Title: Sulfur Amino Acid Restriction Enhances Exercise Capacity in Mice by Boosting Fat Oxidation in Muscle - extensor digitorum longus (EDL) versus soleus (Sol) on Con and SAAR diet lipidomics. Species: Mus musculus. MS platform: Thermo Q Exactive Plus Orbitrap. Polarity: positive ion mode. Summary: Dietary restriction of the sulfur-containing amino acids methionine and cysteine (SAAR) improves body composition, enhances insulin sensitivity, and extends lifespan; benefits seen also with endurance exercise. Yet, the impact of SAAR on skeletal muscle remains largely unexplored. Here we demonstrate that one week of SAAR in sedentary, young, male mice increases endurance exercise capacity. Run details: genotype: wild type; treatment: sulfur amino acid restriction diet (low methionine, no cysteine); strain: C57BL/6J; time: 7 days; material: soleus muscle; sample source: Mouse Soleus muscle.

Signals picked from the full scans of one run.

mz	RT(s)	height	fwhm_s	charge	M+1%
427.392	823	2.2e5	32	-	-
800.758	823	2.2e5	7	1	49
596.487	823	1.9e5	7	-	-
778.552	823	1.8e5	7	-	-
720.552	824	1.6e6	8	1	45
694.458	824	1.5e6	8	1	56
856.583	824	1.3e6	8	-	-
713.654	824	9.0e5	8	1	59
691.313	824	8.2e5	7	1	28
764.521	824	7.0e5	11	1	53
674.286	824	4.4e5	7	1	29
677.432	824	2.3e5	7	-	-
521.419	824	1.8e5	6	-	-
690.505	825	6.0e5	10	1	45
829.051	825	5.4e5	11	-	-
552.461	825	2.0e5	7	-	-
844.523	827	7.8e5	17	1	57
807.297	828	9.1e5	8	1	53
817.556	828	5.6e5	11	2	120
910.554	828	2.2e5	14	1	70
776.521	828	1.8e5	13	1	58
806.309	828	1.8e5	11	-	-
810.577	830	1.7e6	13	1	12
838.535	830	1.0e6	11	1	53
759.230	830	2.0e5	6	-	-
805.834	831	7.3e5	14	1	44
794.060	831	3.6e5	10	-	-
757.899	831	2.2e5	13	-	-
807.307	832	6.0e5	11	1	51
805.846	832	5.7e5	13	1	57
796.526	834	1.9e5	15	-	-
759.240	834	1.8e5	11	-	-
864.620	835	7.9e5	17	1	56
857.586	835	7.4e5	11	1	32
840.618	835	3.2e5	8	1	41
368.388	835	3.0e5	8	-	-
814.570	835	3.0e5	11	1	63
820.523	835	2.6e5	11	1	50
384.325	837	1.3e6	20	1	33
538.555	837	4.0e5	11	1	37
